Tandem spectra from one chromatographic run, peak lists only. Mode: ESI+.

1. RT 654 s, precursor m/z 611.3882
BEGIN PEAKS
81.0352 : 40;
87.0449 : 181;
115.9684 : 46;
122.0012 : 34;
146.0839 : 34;
162.0913 : 42;
176.1346 : 35;
189.0737 : 36;
229.1426 : 33;
230.1434 : 36;
234.1789 : 48;
254.1583 : 34;
277.0162 : 42;
287.1866 : 38;
287.6817 : 34;
289.1538 : 38;
310.8978 : 34;
316.7067 : 75;
327.2241 : 31;
508.2507 : 33;
545.4034 : 34;
548.7120 : 34;
588.8351 : 33;
588.8995 : 49;
608.5959 : 33;
608.9137 : 202;
609.4143 : 112;
611.3868 : 1000
END PEAKS

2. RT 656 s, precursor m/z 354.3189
BEGIN PEAKS
77.0085 : 186;
85.0461 : 91;
93.0367 : 190;
95.0795 : 72;
107.0518 : 106;
129.0623 : 122;
135.0863 : 118;
147.0833 : 270;
154.0553 : 122;
167.1746 : 110;
174.9919 : 76;
178.1016 : 76;
210.1447 : 72;
213.0793 : 106;
273.2323 : 80;
285.2519 : 80;
292.1285 : 91;
298.3007 : 87;
313.2899 : 323;
330.8200 : 198;
331.2642 : 228;
331.3031 : 985;
331.3379 : 163;
332.3007 : 76;
333.8255 : 80;
350.3134 : 91;
351.8362 : 76;
354.3175 : 1000
END PEAKS

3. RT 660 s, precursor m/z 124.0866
BEGIN PEAKS
84.9624 : 51;
115.9664 : 88;
116.9744 : 162;
124.0887 : 1000
END PEAKS

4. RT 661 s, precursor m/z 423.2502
BEGIN PEAKS
118.9701 : 143;
135.9714 : 118;
156.0245 : 135;
157.0170 : 122;
174.9932 : 122;
176.9802 : 186;
177.0051 : 127;
185.0168 : 131;
188.0255 : 135;
189.0087 : 198;
199.0038 : 143;
203.0220 : 165;
217.0486 : 127;
225.0509 : 122;
305.1028 : 139;
341.1921 : 165;
359.2121 : 460;
377.1307 : 139;
377.2164 : 536;
382.2264 : 367;
384.2376 : 194;
395.2310 : 1000;
396.2291 : 143;
397.2238 : 198;
398.2272 : 245;
400.2387 : 641;
402.2479 : 165;
421.2310 : 169
END PEAKS

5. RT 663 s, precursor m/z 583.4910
BEGIN PEAKS
123.0787 : 62;
123.1211 : 77;
135.1150 : 90;
137.1313 : 67;
145.1030 : 142;
151.1499 : 98;
177.0989 : 67;
184.8821 : 67;
193.1928 : 67;
211.1714 : 64;
217.1937 : 245;
235.2115 : 242;
236.2149 : 139;
237.9359 : 67;
253.2149 : 155;
267.2329 : 124;
281.2478 : 193;
282.2455 : 67;
285.2412 : 1000;
286.2426 : 276;
298.2684 : 64;
299.1066 : 64;
370.2090 : 67;
480.3119 : 67;
504.3664 : 70;
521.0176 : 80;
539.3168 : 90;
557.7283 : 64
END PEAKS

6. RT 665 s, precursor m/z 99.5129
BEGIN PEAKS
78.9984 : 800;
88.0068 : 1000;
89.0001 : 1000;
97.0140 : 1000
END PEAKS

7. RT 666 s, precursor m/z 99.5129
BEGIN PEAKS
88.0056 : 393;
97.0104 : 1000;
98.0076 : 160
END PEAKS

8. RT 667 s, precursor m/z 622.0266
BEGIN PEAKS
88.0477 : 90;
89.0602 : 69;
122.0566 : 60;
175.1293 : 180;
193.1652 : 85;
201.1421 : 65;
212.9143 : 94;
228.9707 : 58;
245.9347 : 83;
258.2466 : 94;
287.9504 : 152;
292.9227 : 65;
309.2408 : 74;
311.9638 : 69;
320.3068 : 85;
331.9492 : 67;
352.9405 : 60;
361.9308 : 74;
411.9853 : 69;
413.9709 : 78;
472.1718 : 60;
485.9537 : 60;
527.3947 : 74;
560.8417 : 78;
619.3657 : 205;
620.3654 : 81;
620.4637 : 74;
622.0326 : 1000
END PEAKS

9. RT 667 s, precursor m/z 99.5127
BEGIN PEAKS
74.9388 : 346;
88.0036 : 1000;
89.0046 : 474;
97.0089 : 718;
97.9912 : 397;
98.0106 : 397
END PEAKS

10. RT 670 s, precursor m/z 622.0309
BEGIN PEAKS
87.0446 : 399;
117.0896 : 58;
135.0977 : 56;
137.1202 : 90;
163.9771 : 64;
175.1311 : 112;
184.0699 : 90;
189.1264 : 82;
207.0287 : 58;
207.1362 : 56;
233.1736 : 120;
269.9276 : 67;
289.9376 : 103;
292.9236 : 62;
303.2275 : 58;
324.2581 : 69;
332.9427 : 69;
349.2509 : 56;
403.3929 : 64;
411.9836 : 60;
425.3454 : 79;
428.7591 : 56;
461.2968 : 73;
540.0031 : 79;
619.3763 : 103;
620.3738 : 101;
620.4868 : 86;
622.0272 : 1000
END PEAKS

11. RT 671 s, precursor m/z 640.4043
BEGIN PEAKS
87.0469 : 84;
117.9650 : 54;
143.0853 : 34;
156.9811 : 37;
186.1167 : 50;
187.1482 : 64;
200.1226 : 82;
228.9986 : 41;
229.1465 : 50;
235.1426 : 37;
237.1674 : 41;
239.2397 : 50;
247.1712 : 37;
261.1703 : 47;
264.2775 : 50;
394.7613 : 38;
414.8271 : 45;
417.1993 : 35;
429.2616 : 41;
476.2387 : 33;
491.2257 : 41;
505.6543 : 34;
591.7537 : 33;
637.3743 : 34;
637.9332 : 227;
638.4351 : 245;
638.5145 : 33;
640.4109 : 1000
END PEAKS

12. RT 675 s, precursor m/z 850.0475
BEGIN PEAKS
155.0034 : 106;
161.0330 : 106;
184.0702 : 227;
186.0123 : 92;
195.0040 : 273;
205.0944 : 124;
216.9840 : 103;
236.9992 : 131;
299.2564 : 333;
314.0900 : 103;
320.9240 : 121;
337.0941 : 106;
338.3053 : 96;
369.3405 : 124;
382.8298 : 96;
494.3444 : 106;
546.6320 : 103;
575.5000 : 110;
583.9798 : 145;
675.9684 : 110;
733.4910 : 121;
803.6909 : 92;
807.9979 : 1000;
809.0073 : 170;
809.8666 : 96;
846.5223 : 138;
847.5644 : 184;
850.0447 : 557
END PEAKS

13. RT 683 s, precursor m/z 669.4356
BEGIN PEAKS
87.0435 : 88;
101.0947 : 17;
117.0931 : 36;
163.0764 : 22;
193.1230 : 21;
198.1203 : 18;
200.1211 : 28;
229.1324 : 30;
237.1801 : 16;
258.1693 : 24;
261.1648 : 18;
279.2316 : 23;
291.9566 : 23;
300.2770 : 18;
357.2808 : 27;
475.2852 : 16;
549.3646 : 18;
582.3641 : 20;
646.9457 : 23;
666.4897 : 16;
666.9563 : 155;
667.4642 : 172;
669.4317 : 1000
END PEAKS

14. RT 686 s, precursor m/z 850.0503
BEGIN PEAKS
155.0064 : 66;
252.2710 : 68;
299.2621 : 95;
303.2222 : 59;
313.2854 : 59;
359.9460 : 57;
369.3314 : 159;
386.1787 : 64;
393.2797 : 57;
413.9257 : 62;
434.7151 : 81;
477.2773 : 62;
500.9875 : 57;
526.7117 : 57;
552.9415 : 70;
561.2469 : 55;
565.1817 : 70;
610.5729 : 55;
612.8613 : 81;
635.9594 : 55;
675.8680 : 70;
797.4182 : 75;
805.5430 : 68;
808.0027 : 1000;
808.9707 : 62;
810.0060 : 55;
847.5355 : 70;
850.0540 : 289
END PEAKS

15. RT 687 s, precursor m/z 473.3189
BEGIN PEAKS
97.1020 : 71;
153.0721 : 38;
162.9090 : 42;
168.0447 : 38;
190.8967 : 68;
223.0690 : 42;
228.1350 : 38;
228.2009 : 56;
231.0403 : 42;
249.0707 : 266;
250.0693 : 47;
255.8947 : 38;
305.1310 : 422;
306.1401 : 52;
351.7431 : 40;
361.1932 : 649;
362.1969 : 158;
363.1990 : 75;
384.7452 : 36;
403.7592 : 47;
410.1513 : 52;
413.9235 : 64;
417.0654 : 42;
417.2586 : 189;
418.2644 : 153;
447.1263 : 56;
471.3336 : 203;
473.3153 : 1000
END PEAKS

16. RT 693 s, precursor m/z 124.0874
BEGIN PEAKS
83.0581 : 40;
115.9589 : 48;
122.0247 : 60;
124.0865 : 1000
END PEAKS

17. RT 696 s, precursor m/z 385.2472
BEGIN PEAKS
118.9691 : 70;
133.9769 : 51;
160.9952 : 114;
161.9964 : 60;
182.1263 : 66;
199.1478 : 73;
228.8944 : 57;
273.1183 : 405;
274.1248 : 142;
297.1129 : 57;
324.8036 : 51;
338.3317 : 146;
338.7985 : 47;
341.1890 : 79;
343.9803 : 79;
350.7666 : 127;
356.8233 : 47;
360.1693 : 73;
361.8226 : 127;
362.8161 : 57;
367.0531 : 57;
367.3170 : 95;
369.1682 : 60;
383.1999 : 101;
383.2272 : 54;
383.2749 : 234;
383.3180 : 82;
385.2494 : 1000
END PEAKS

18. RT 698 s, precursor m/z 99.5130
BEGIN PEAKS
88.0060 : 1000;
97.0087 : 148;
97.0258 : 181;
98.0106 : 165
END PEAKS

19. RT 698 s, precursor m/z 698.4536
BEGIN PEAKS
81.0306 : 25;
87.0437 : 99;
117.0899 : 23;
121.1037 : 18;
137.1358 : 17;
200.1227 : 22;
203.1352 : 33;
217.0916 : 18;
258.1624 : 15;
282.2767 : 28;
285.2426 : 22;
287.1847 : 30;
316.2172 : 21;
417.2388 : 25;
504.3376 : 17;
553.5364 : 17;
566.8499 : 15;
662.4583 : 15;
675.4554 : 21;
675.9456 : 30;
676.9653 : 26;
689.1010 : 17;
695.9761 : 226;
696.4750 : 178;
698.4510 : 1000
END PEAKS

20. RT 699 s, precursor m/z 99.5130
BEGIN PEAKS
78.9999 : 196;
88.0037 : 325;
97.0124 : 1000;
98.0052 : 141
END PEAKS

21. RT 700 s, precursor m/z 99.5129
BEGIN PEAKS
88.0022 : 626;
89.0009 : 95;
90.5088 : 299;
97.0080 : 1000;
99.5131 : 749
END PEAKS

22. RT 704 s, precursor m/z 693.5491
BEGIN PEAKS
87.0431 : 76;
159.1471 : 33;
191.0874 : 32;
260.2414 : 35;
266.2810 : 47;
282.1263 : 31;
282.2792 : 33;
284.8115 : 33;
295.1113 : 43;
308.2883 : 54;
313.2735 : 57;
326.2989 : 115;
436.1740 : 31;
509.8793 : 31;
534.5439 : 57;
552.5352 : 1000;
553.5334 : 317;
554.5364 : 89;
555.5416 : 33;
600.1097 : 36;
604.1629 : 31;
690.4374 : 33;
691.4360 : 47;
691.4885 : 72;
693.5524 : 520
END PEAKS

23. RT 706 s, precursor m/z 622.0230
BEGIN PEAKS
82.9360 : 50;
121.0157 : 50;
149.1342 : 50;
170.1072 : 60;
175.1313 : 102;
208.9109 : 56;
216.0918 : 56;
232.9076 : 46;
233.1753 : 52;
248.9319 : 88;
256.8611 : 44;
263.1044 : 50;
267.9518 : 48;
307.0607 : 56;
338.8166 : 48;
378.2325 : 48;
383.7563 : 46;
413.9709 : 114;
420.8351 : 46;
456.9041 : 50;
506.2227 : 54;
532.3508 : 54;
540.0042 : 104;
573.3629 : 84;
574.8963 : 58;
619.3674 : 409;
620.3742 : 128;
622.0281 : 1000
END PEAKS

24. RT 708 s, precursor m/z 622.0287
BEGIN PEAKS
119.0939 : 69;
139.1113 : 53;
145.0834 : 51;
159.0239 : 55;
161.0108 : 51;
179.0684 : 49;
190.9050 : 55;
203.1226 : 63;
228.9146 : 49;
252.9383 : 57;
254.9241 : 49;
269.9501 : 49;
287.1889 : 53;
314.9407 : 69;
431.8440 : 59;
448.3205 : 65;
454.7377 : 75;
473.2695 : 53;
531.7068 : 53;
531.8490 : 61;
540.0041 : 119;
590.4463 : 59;
604.4825 : 69;
618.8763 : 57;
619.3715 : 297;
619.4225 : 141;
620.3730 : 202;
622.0294 : 1000
END PEAKS

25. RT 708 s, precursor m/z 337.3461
BEGIN PEAKS
85.1041 : 97;
95.0870 : 137;
100.0744 : 110;
123.1167 : 74;
141.1589 : 87;
141.9845 : 70;
159.9848 : 53;
171.0266 : 114;
193.1891 : 64;
251.1060 : 47;
267.2527 : 47;
286.0663 : 64;
311.8487 : 40;
317.1010 : 64;
331.8767 : 107;
335.1602 : 47;
337.3470 : 1000
END PEAKS

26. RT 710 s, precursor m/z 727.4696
BEGIN PEAKS
87.0430 : 105;
175.1343 : 21;
186.1620 : 23;
197.1457 : 34;
203.1255 : 30;
313.2016 : 20;
355.1787 : 37;
425.9358 : 21;
512.3555 : 23;
526.9058 : 20;
573.3749 : 20;
574.6940 : 23;
675.4468 : 21;
685.4412 : 20;
704.4685 : 43;
704.9691 : 56;
705.4857 : 30;
724.1752 : 26;
724.8137 : 51;
724.9977 : 237;
725.1589 : 55;
725.3953 : 35;
725.4996 : 207;
725.7791 : 20;
727.4722 : 1000
END PEAKS

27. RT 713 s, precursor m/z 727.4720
BEGIN PEAKS
87.0422 : 109;
117.9614 : 14;
173.0124 : 18;
189.1650 : 17;
206.1439 : 14;
229.1467 : 16;
258.1611 : 29;
313.2817 : 29;
341.2083 : 17;
357.2872 : 43;
443.2898 : 13;
680.2934 : 14;
681.4615 : 15;
704.4694 : 35;
704.9851 : 35;
705.4794 : 16;
722.8347 : 15;
723.5652 : 15;
724.3246 : 16;
724.5560 : 17;
724.8378 : 28;
724.9933 : 250;
725.1543 : 62;
725.4970 : 178;
725.8604 : 22;
727.4733 : 1000
END PEAKS

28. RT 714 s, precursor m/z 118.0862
BEGIN PEAKS
76.9340 : 49;
94.9420 : 35;
97.0118 : 59;
118.0880 : 1000
END PEAKS

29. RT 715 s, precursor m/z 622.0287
BEGIN PEAKS
82.9467 : 67;
99.0778 : 107;
108.0861 : 71;
117.0939 : 133;
149.0262 : 71;
157.1327 : 87;
180.0694 : 80;
184.8820 : 56;
190.9032 : 49;
211.0138 : 53;
227.9615 : 53;
250.9119 : 62;
257.1932 : 71;
267.9364 : 49;
284.8141 : 82;
285.8133 : 51;
302.8273 : 51;
316.9427 : 51;
435.1449 : 62;
442.8888 : 51;
455.0601 : 62;
540.0073 : 176;
619.3639 : 267;
619.4110 : 129;
619.5220 : 71;
620.3610 : 164;
620.4353 : 93;
622.0321 : 1000
END PEAKS

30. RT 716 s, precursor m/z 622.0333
BEGIN PEAKS
87.0412 : 51;
115.0767 : 72;
117.0875 : 70;
133.0887 : 47;
140.9986 : 55;
149.0981 : 51;
166.1248 : 125;
175.1218 : 51;
176.1352 : 64;
233.1771 : 64;
234.1839 : 47;
234.7413 : 72;
235.0348 : 47;
242.1455 : 111;
246.9198 : 47;
310.9332 : 51;
337.2687 : 64;
351.1333 : 55;
358.9434 : 53;
394.8408 : 72;
452.7455 : 53;
573.3687 : 82;
580.9476 : 49;
618.4129 : 107;
619.3719 : 271;
620.3712 : 105;
620.4523 : 104;
622.0284 : 1000
END PEAKS

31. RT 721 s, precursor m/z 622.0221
BEGIN PEAKS
81.0724 : 134;
90.9736 : 116;
121.0515 : 153;
165.1135 : 134;
177.1282 : 134;
199.1528 : 107;
202.1499 : 144;
247.9086 : 134;
262.0627 : 125;
265.8274 : 158;
266.9276 : 148;
288.0284 : 130;
299.8675 : 158;
313.0008 : 130;
374.8812 : 199;
410.7616 : 120;
430.8574 : 120;
433.9839 : 111;
455.9894 : 116;
488.2205 : 144;
539.9968 : 213;
559.0143 : 116;
573.3390 : 148;
618.9225 : 213;
619.3746 : 1000;
619.4698 : 185;
620.2626 : 190;
620.3703 : 236
END PEAKS

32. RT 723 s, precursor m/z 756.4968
BEGIN PEAKS
81.0311 : 36;
87.0438 : 87;
133.0914 : 27;
184.0709 : 109;
188.0727 : 27;
233.1829 : 27;
258.1750 : 36;
263.9165 : 40;
282.9669 : 27;
312.2315 : 27;
319.2214 : 32;
337.1085 : 33;
367.8322 : 39;
371.2375 : 29;
403.9573 : 26;
453.3113 : 27;
505.6780 : 27;
733.4817 : 75;
733.9944 : 104;
734.4896 : 64;
734.9860 : 40;
739.3519 : 35;
753.4884 : 46;
753.5292 : 30;
753.9477 : 51;
754.0214 : 246;
754.5251 : 228;
756.4933 : 1000
END PEAKS

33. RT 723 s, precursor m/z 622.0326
BEGIN PEAKS
89.0556 : 73;
112.0153 : 87;
118.0710 : 79;
139.0585 : 71;
165.0979 : 92;
181.1183 : 65;
225.2190 : 73;
243.9043 : 79;
247.9340 : 84;
249.8993 : 68;
284.8186 : 76;
289.9457 : 95;
317.0692 : 76;
327.9684 : 76;
343.2622 : 71;
369.0511 : 65;
416.6803 : 68;
425.6960 : 133;
455.9897 : 111;
458.1813 : 65;
470.7191 : 62;
491.2709 : 62;
602.0523 : 87;
619.2719 : 84;
619.3770 : 158;
619.4357 : 65;
620.3663 : 120;
622.0273 : 1000
END PEAKS

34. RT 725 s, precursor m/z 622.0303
BEGIN PEAKS
145.9592 : 67;
149.0665 : 72;
157.1168 : 106;
164.9344 : 72;
186.8928 : 69;
190.8979 : 97;
208.9221 : 58;
215.0965 : 62;
225.9998 : 72;
237.1063 : 62;
245.9396 : 58;
248.9236 : 76;
289.9499 : 60;
322.7482 : 62;
336.9569 : 85;
352.8051 : 76;
393.9722 : 76;
539.5838 : 65;
540.0085 : 148;
545.3536 : 72;
573.9812 : 76;
578.2771 : 69;
618.4575 : 72;
619.3699 : 381;
619.5106 : 88;
620.3481 : 99;
620.3823 : 102;
622.0308 : 1000
END PEAKS

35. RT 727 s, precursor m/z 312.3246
BEGIN PEAKS
155.0068 : 70;
161.1325 : 85;
178.0001 : 92;
191.1091 : 81;
228.9979 : 127;
257.2310 : 95;
260.8545 : 67;
268.2951 : 60;
270.2693 : 39;
277.2142 : 92;
312.3280 : 1000
END PEAKS

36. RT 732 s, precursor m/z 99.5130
BEGIN PEAKS
88.0024 : 1000;
97.0126 : 592;
98.0058 : 714
END PEAKS

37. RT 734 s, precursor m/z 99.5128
BEGIN PEAKS
79.0006 : 434;
88.0051 : 698;
97.0094 : 1000;
98.0050 : 755
END PEAKS

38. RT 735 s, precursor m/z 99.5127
BEGIN PEAKS
88.0049 : 185;
97.0107 : 1000;
98.0049 : 204
END PEAKS

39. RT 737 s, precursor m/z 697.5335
BEGIN PEAKS
81.0310 : 39;
99.0785 : 98;
136.1253 : 32;
189.1732 : 39;
195.1541 : 57;
201.1003 : 29;
204.0817 : 48;
265.2607 : 30;
303.9838 : 43;
306.2894 : 55;
313.2804 : 33;
323.2557 : 80;
358.2917 : 35;
385.2225 : 37;
446.2694 : 30;
449.3812 : 34;
470.9648 : 34;
473.1567 : 40;
481.2962 : 33;
664.7072 : 33;
675.5390 : 42;
675.9541 : 64;
682.5496 : 30;
694.5224 : 39;
695.3220 : 30;
695.5197 : 42;
695.9683 : 115;
697.5331 : 1000
END PEAKS

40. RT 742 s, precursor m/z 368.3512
BEGIN PEAKS
125.0669 : 79;
133.0983 : 99;
139.9851 : 75;
143.9960 : 62;
184.8874 : 89;
206.9911 : 86;
208.8827 : 89;
209.0421 : 72;
231.1156 : 89;
282.3168 : 507;
282.9272 : 92;
283.3206 : 134;
285.8880 : 75;
294.1472 : 82;
300.8436 : 48;
302.8290 : 72;
307.1872 : 65;
308.3255 : 195;
312.3200 : 79;
322.1969 : 86;
324.3035 : 51;
326.3126 : 62;
326.3366 : 58;
334.7375 : 99;
349.1660 : 92;
352.3603 : 103;
366.1414 : 86;
368.3476 : 1000
END PEAKS

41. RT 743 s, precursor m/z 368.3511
BEGIN PEAKS
140.9718 : 73;
149.1369 : 121;
161.1349 : 82;
184.8839 : 177;
211.0664 : 103;
226.2168 : 82;
274.1288 : 112;
281.1331 : 52;
282.3176 : 556;
283.3246 : 164;
297.8646 : 91;
299.3198 : 190;
303.9330 : 86;
308.3354 : 112;
318.2686 : 151;
326.3396 : 332;
333.1896 : 112;
335.1497 : 116;
336.2522 : 129;
343.9496 : 95;
345.9626 : 142;
352.3794 : 129;
353.3677 : 91;
366.2385 : 56;
366.3724 : 103;
368.3527 : 1000
END PEAKS

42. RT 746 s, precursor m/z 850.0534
BEGIN PEAKS
87.0460 : 85;
117.0884 : 129;
190.8993 : 134;
195.0028 : 181;
197.1567 : 75;
233.1750 : 106;
269.0386 : 83;
272.9641 : 72;
305.1949 : 129;
423.2466 : 78;
496.4154 : 83;
507.2780 : 160;
518.6917 : 78;
563.9741 : 88;
678.8539 : 93;
681.1888 : 80;
693.9823 : 163;
807.8932 : 181;
807.9992 : 1000;
808.9914 : 142;
827.5667 : 85;
836.2038 : 75;
846.0871 : 199;
846.5753 : 103;
847.0832 : 106;
847.5841 : 173;
848.0611 : 114;
850.0558 : 320
END PEAKS

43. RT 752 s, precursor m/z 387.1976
BEGIN PEAKS
109.1027 : 124;
117.0560 : 104;
117.9761 : 100;
133.0981 : 77;
140.9941 : 73;
163.9710 : 104;
170.1624 : 81;
184.8882 : 85;
186.1250 : 96;
219.0541 : 70;
224.8829 : 70;
228.2324 : 66;
264.0636 : 131;
295.1863 : 96;
298.8076 : 116;
304.1134 : 108;
328.8172 : 93;
340.1090 : 89;
341.2043 : 216;
342.7641 : 70;
343.8000 : 62;
346.7415 : 77;
356.7496 : 81;
358.8283 : 77;
385.1742 : 70;
385.2553 : 417;
385.2962 : 220;
387.1995 : 1000
END PEAKS

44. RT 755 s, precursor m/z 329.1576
BEGIN PEAKS
107.0831 : 113;
123.1198 : 113;
149.0564 : 117;
162.9125 : 202;
165.1147 : 113;
187.8748 : 141;
230.8917 : 277;
233.9034 : 108;
236.8994 : 174;
240.8728 : 263;
245.8748 : 113;
261.8926 : 221;
263.8613 : 131;
263.8851 : 314;
264.8692 : 117;
265.8874 : 258;
271.0884 : 146;
271.9225 : 117;
279.8988 : 258;
281.9084 : 469;
282.2854 : 108;
283.1521 : 108;
286.9028 : 188;
287.9025 : 122;
306.1738 : 113;
327.1826 : 146;
327.3425 : 127;
329.1551 : 1000
END PEAKS

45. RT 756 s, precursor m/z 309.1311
BEGIN PEAKS
82.9456 : 146;
117.0898 : 110;
140.9613 : 215;
184.8874 : 64;
204.8937 : 91;
207.0860 : 87;
211.8630 : 78;
225.9058 : 164;
242.8520 : 50;
264.2281 : 119;
278.1022 : 87;
296.6771 : 123;
309.1319 : 1000
END PEAKS

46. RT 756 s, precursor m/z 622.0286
BEGIN PEAKS
80.9483 : 103;
169.0291 : 87;
183.0856 : 97;
187.1015 : 87;
189.1647 : 84;
195.1502 : 100;
201.0596 : 84;
224.9710 : 103;
227.9881 : 84;
245.9374 : 97;
247.8317 : 103;
284.8194 : 84;
311.9477 : 84;
317.0237 : 87;
331.9557 : 84;
361.2711 : 94;
415.9420 : 90;
475.9712 : 90;
522.1604 : 90;
561.3807 : 84;
573.3612 : 161;
576.4194 : 87;
618.9215 : 174;
619.3635 : 852;
619.4130 : 213;
619.6108 : 94;
620.3731 : 181;
622.0295 : 1000
END PEAKS

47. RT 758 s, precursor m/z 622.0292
BEGIN PEAKS
115.0726 : 51;
124.0109 : 44;
124.8278 : 71;
175.1321 : 90;
190.9022 : 73;
226.9183 : 44;
243.2955 : 59;
245.9445 : 68;
248.9100 : 69;
284.8134 : 84;
289.9414 : 159;
311.9212 : 44;
317.0672 : 64;
331.9540 : 49;
371.2363 : 44;
408.9791 : 44;
472.2991 : 46;
541.6336 : 46;
559.0609 : 49;
573.3596 : 177;
574.3596 : 73;
577.4988 : 49;
585.6025 : 46;
603.4954 : 49;
619.3615 : 558;
620.3163 : 57;
620.3724 : 143;
622.0323 : 1000
END PEAKS

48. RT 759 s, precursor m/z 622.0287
BEGIN PEAKS
90.9771 : 47;
190.9061 : 65;
212.9804 : 70;
221.1944 : 49;
225.9741 : 50;
226.9653 : 52;
252.9332 : 52;
253.9324 : 47;
263.1618 : 61;
267.9406 : 88;
285.9533 : 61;
291.9310 : 50;
311.9474 : 49;
328.1839 : 61;
331.9513 : 54;
340.0299 : 56;
344.0493 : 54;
393.9708 : 104;
452.7150 : 68;
475.9936 : 58;
479.5127 : 63;
517.4562 : 61;
530.7411 : 52;
618.5152 : 59;
619.3655 : 626;
619.4749 : 79;
620.3646 : 131;
622.0239 : 1000
END PEAKS

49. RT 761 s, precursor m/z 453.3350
BEGIN PEAKS
90.9732 : 121;
97.0988 : 81;
121.0981 : 77;
127.0379 : 99;
130.0991 : 70;
165.1709 : 66;
169.0229 : 92;
183.1694 : 118;
186.9887 : 88;
187.0364 : 511;
221.0441 : 103;
225.9110 : 92;
265.8398 : 77;
267.1932 : 77;
272.8186 : 77;
283.0492 : 99;
283.1503 : 77;
284.8212 : 92;
299.2181 : 74;
312.0296 : 88;
330.1374 : 132;
406.8423 : 92;
407.7913 : 77;
413.1960 : 77;
439.3448 : 158;
450.7532 : 121;
451.0852 : 92;
453.3325 : 1000
END PEAKS

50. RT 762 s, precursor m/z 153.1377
BEGIN PEAKS
111.0916 : 63;
124.0873 : 50;
135.1033 : 73;
135.9221 : 69;
153.1370 : 1000
END PEAKS

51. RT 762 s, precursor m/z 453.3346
BEGIN PEAKS
84.0449 : 66;
95.0513 : 55;
115.9652 : 55;
123.0795 : 58;
133.9720 : 71;
172.0796 : 68;
187.0357 : 583;
197.1155 : 50;
205.0502 : 97;
207.0530 : 79;
226.0638 : 58;
261.8978 : 73;
284.8156 : 55;
284.9976 : 87;
293.9655 : 55;
299.0288 : 73;
359.9378 : 66;
383.8639 : 68;
404.8981 : 68;
406.9727 : 87;
416.2464 : 60;
425.8322 : 52;
431.4791 : 94;
433.0965 : 79;
433.2228 : 73;
435.8452 : 58;
450.3982 : 60;
453.3316 : 1000
END PEAKS

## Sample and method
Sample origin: Mus musculus
MS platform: Bruker impact HD (Q-TOF)
Preparation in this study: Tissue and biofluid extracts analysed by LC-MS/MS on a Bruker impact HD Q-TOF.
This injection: treatment: saline (vehicle control); time: embryonic day 17.5
Project: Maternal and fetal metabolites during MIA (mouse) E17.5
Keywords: Microbiome, pregnancy, fetomaternal
